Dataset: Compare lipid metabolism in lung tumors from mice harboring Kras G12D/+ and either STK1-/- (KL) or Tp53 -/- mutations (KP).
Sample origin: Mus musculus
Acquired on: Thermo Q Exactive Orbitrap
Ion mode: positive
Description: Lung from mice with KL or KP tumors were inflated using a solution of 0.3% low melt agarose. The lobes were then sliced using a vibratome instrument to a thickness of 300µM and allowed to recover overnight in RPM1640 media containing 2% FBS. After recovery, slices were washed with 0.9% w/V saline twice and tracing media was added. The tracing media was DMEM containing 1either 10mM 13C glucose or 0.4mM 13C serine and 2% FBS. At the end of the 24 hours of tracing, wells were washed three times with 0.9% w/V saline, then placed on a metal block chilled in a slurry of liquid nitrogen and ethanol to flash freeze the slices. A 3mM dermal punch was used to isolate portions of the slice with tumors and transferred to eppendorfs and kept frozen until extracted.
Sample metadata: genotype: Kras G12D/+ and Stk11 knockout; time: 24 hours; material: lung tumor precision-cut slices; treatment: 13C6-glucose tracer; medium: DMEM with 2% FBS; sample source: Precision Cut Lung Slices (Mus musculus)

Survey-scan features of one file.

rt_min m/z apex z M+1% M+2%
13.36 813.684 1.4e9 1 52 16
13.36 822.739 2.1e7 1 50 15
13.37 1626.360 3.9e7 1 103 56
13.37 836.668 1.5e7 - - -
13.41 835.665 2.8e7 - - -
13.44 627.641 1.3e7 1 44 10
13.44 609.630 9.9e6 1 39 -
13.45 866.662 1.1e7 1 46 20
13.47 603.597 1.3e7 1 32 -
13.47 611.624 9.1e6 1 54 -
13.47 572.523 7.5e6 1 32 9
13.47 586.540 1.1e8 1 39 10
13.47 589.550 8.7e7 1 36 8
13.47 566.553 2.5e7 1 45 -
13.47 568.560 2.1e7 1 32 -
13.47 578.594 1.6e7 1 42 -
13.47 601.590 1.6e7 1 34 -
13.47 580.600 1.5e7 1 35 -
13.47 576.587 1.4e7 1 52 -
13.47 599.584 1.3e7 1 51 -
13.47 613.630 1.1e7 1 43 -
13.47 591.495 1.0e7 1 38 12
13.47 563.543 9.9e6 - - -
13.47 615.637 9.8e6 1 33 -
13.47 582.607 9.6e6 1 27 -
13.47 569.513 9.3e6 1 40 9
13.47 597.577 8.4e6 - - -
13.47 594.505 7.9e6 1 40 7
13.48 551.503 2.0e8 1 38 10
13.48 554.513 1.5e8 1 35 7
13.48 564.547 1.9e7 1 56 -
13.48 562.540 1.2e7 - - -
13.48 570.567 1.2e7 1 35 -
13.48 574.580 1.1e7 - - -
13.50 824.651 1.2e7 1 54 14
13.50 509.493 9.0e6 1 37 8
13.53 725.396 4.5e7 1 33 5
13.56 816.647 3.2e7 1 53 24
13.56 620.597 1.9e7 1 48 18
13.56 602.586 1.5e7 1 38 12
13.57 839.699 4.3e7 1 54 16
13.60 647.500 1.4e7 1 45 -
13.61 642.545 1.7e8 1 46 -
13.61 625.519 4.0e7 1 47 -
13.62 609.524 2.3e7 1 45 9
13.62 832.240 1.3e7 1 65 50
13.62 595.529 7.9e6 1 42 13
13.63 612.556 1.1e8 1 44 11
13.63 615.566 6.5e7 1 35 9
13.63 789.684 3.6e7 1 50 24
13.63 668.594 1.6e7 1 43 13
13.63 617.511 1.1e7 1 36 11
13.64 646.612 1.1e8 1 49 12
13.64 577.519 1.1e8 1 41 10
13.64 580.529 5.6e7 1 38 9
13.65 628.602 7.8e7 1 47 11
13.66 665.581 7.4e6 1 40 24
13.68 535.508 1.0e7 1 34 7
13.68 570.545 9.5e6 1 38 7
13.68 553.519 8.9e6 1 38 8
13.69 819.712 1.1e7 1 39 56
13.70 815.699 2.3e8 1 50 19
13.70 801.684 6.2e7 1 49 13
13.70 837.681 9.4e6 1 57 -
13.71 686.571 4.4e7 1 48 13
13.71 689.581 1.0e7 1 42 13
13.71 623.501 8.2e6 1 40 -
13.72 618.545 1.1e8 1 45 7
13.72 601.519 5.4e7 1 39 -
13.75 644.561 6.4e8 1 45 11
13.75 627.534 1.8e8 1 46 10
13.75 649.515 7.6e7 1 45 10
13.75 655.602 1.6e7 1 41 9
13.75 665.490 1.2e7 1 43 7
13.76 866.663 1.1e7 1 56 -
13.79 827.700 1.2e7 - - -
13.81 594.545 1.4e7 1 42 5
13.82 842.663 1.9e7 1 54 25
13.83 662.571 1.0e8 1 45 12
13.83 665.581 2.1e7 1 35 14
13.83 667.527 1.2e7 1 43 12
13.83 892.679 1.1e7 1 53 20
13.84 645.546 1.7e7 1 46 12
13.86 585.524 9.2e6 1 41 10
13.87 620.561 1.2e8 1 43 10
13.88 603.535 8.8e7 1 43 10
13.88 625.517 2.2e7 1 42 -
13.88 670.576 1.1e7 1 46 12
13.88 611.540 8.9e6 - - -
13.88 868.679 1.6e7 - - -
13.90 638.572 6.0e7 1 44 11
13.90 641.582 2.1e7 1 38 12
13.90 606.544 1.0e7 1 37 12
13.91 869.682 7.9e6 1 38 48
13.91 643.527 7.8e6 1 42 -
13.95 596.561 3.2e7 1 39 8
13.95 579.535 1.6e7 1 39 8
13.95 561.524 1.3e7 1 41 8
13.95 648.628 4.6e7 1 45 22
13.98 593.598 1.2e7 1 43 9
13.99 688.587 1.2e7 1 48 14
14.00 812.698 2.0e7 1 44 11
14.02 646.577 1.8e8 1 46 11
14.02 629.550 6.9e7 1 45 11
14.02 651.532 3.0e7 1 45 9
14.02 631.603 1.6e7 1 42 10
14.04 681.618 9.4e6 1 42 11
14.09 815.700 9.2e8 1 53 16
14.10 837.681 3.3e7 1 51 15
14.10 1630.392 1.7e7 1 112 61
14.10 821.718 1.0e7 1 47 48
14.16 604.602 2.9e7 1 41 16
14.17 622.613 3.3e7 1 45 16
14.19 734.569 2.0e7 - - -
14.19 760.585 7.8e6 1 48 12
14.20 664.587 7.9e6 1 48 13
14.21 555.535 2.5e7 1 37 7
14.21 537.524 2.3e7 1 39 8
14.22 637.662 1.2e7 1 51 11
14.22 906.259 9.6e6 1 88 72
14.23 655.672 1.8e7 1 44 10
14.25 630.618 1.4e8 1 47 12
14.26 648.629 1.7e8 1 47 13
14.26 670.610 1.8e7 1 45 13
14.32 614.572 1.6e7 1 39 12
14.32 617.582 1.5e7 1 38 17
14.33 579.534 2.3e7 1 40 7
14.33 582.544 1.8e7 1 40 15
14.36 841.715 4.6e7 1 56 20
14.36 753.428 3.6e7 1 36 6
14.37 537.524 5.7e7 1 39 8
14.37 555.534 4.6e7 1 38 8
14.37 572.561 3.8e7 1 38 8
14.37 577.517 1.1e7 1 43 -
14.41 631.566 1.2e7 1 46 -
14.43 844.678 3.7e7 1 54 26
14.43 596.561 1.0e7 1 39 6
14.46 674.644 7.4e6 1 50 18
14.47 670.577 1.3e7 1 46 -
14.50 624.629 2.5e7 1 49 -
14.50 918.695 1.4e7 1 60 20
14.50 626.636 1.1e7 1 37 -
14.50 628.642 9.6e6 1 33 30
14.50 817.715 6.2e7 1 50 21
14.50 640.587 2.8e7 1 46 11
14.50 643.597 7.4e6 1 39 16
14.51 605.550 2.3e7 1 44 9
14.53 632.634 1.0e7 - - -
14.54 668.655 7.3e6 1 45 14
14.55 852.647 9.7e6 1 53 19
14.56 598.577 2.9e7 1 40 9
14.56 581.550 2.4e7 1 36 8
14.56 563.540 2.2e7 1 41 9
14.56 603.532 7.4e6 1 38 -
14.57 648.593 2.6e7 1 47 12
14.58 650.644 9.7e7 1 46 18
14.58 631.566 1.1e7 1 44 11
14.59 829.716 1.6e7 1 53 16
14.60 733.599 7.8e6 1 46 76
14.63 646.577 1.5e7 1 42 -
14.63 636.629 1.4e7 1 45 12
14.63 618.618 1.1e7 1 43 11
14.64 672.593 3.6e7 1 48 11
14.64 894.695 2.8e7 1 60 21
14.64 655.566 9.0e6 1 47 -
14.71 870.695 3.7e7 1 56 25
14.71 873.705 9.2e6 1 61 37
14.79 648.593 9.2e6 1 45 10
14.85 685.599 1.0e7 1 43 79
14.87 980.279 1.1e7 1 91 83
15.10 843.731 4.2e7 1 54 20
15.11 650.644 1.9e8 1 47 15
15.11 672.626 1.9e7 1 48 14
15.11 654.657 9.9e6 1 44 89
15.11 636.647 7.4e6 1 44 -
15.12 632.634 1.6e8 1 46 14
15.12 1322.263 8.5e6 1 88 47
15.12 1300.282 7.7e6 1 86 46
15.17 556.530 1.2e7 1 40 8
15.23 830.664 7.6e6 1 53 18
15.25 634.650 1.1e7 1 46 18
15.32 734.569 1.5e7 1 42 10
15.34 607.566 1.3e7 1 43 8
15.34 642.603 7.9e6 1 44 11
15.39 872.710 3.6e7 1 56 23
15.39 781.459 2.5e7 1 41 6
15.39 676.660 1.1e7 1 47 19
15.41 565.555 7.8e6 1 40 12
15.51 652.660 8.1e7 1 48 27
15.51 656.673 2.3e7 1 45 97
15.51 668.713 1.4e7 1 50 102
15.51 672.727 1.2e7 1 39 59
15.51 666.707 1.1e7 1 52 -
15.51 660.687 8.9e6 1 38 58
15.51 664.700 7.8e6 1 56 -
15.65 1054.298 1.1e7 1 104 98
16.28 678.676 1.1e7 1 48 20
16.44 584.561 3.3e7 1 41 8
16.59 1128.316 1.0e7 1 108 -
16.67 809.491 1.0e7 1 42 8
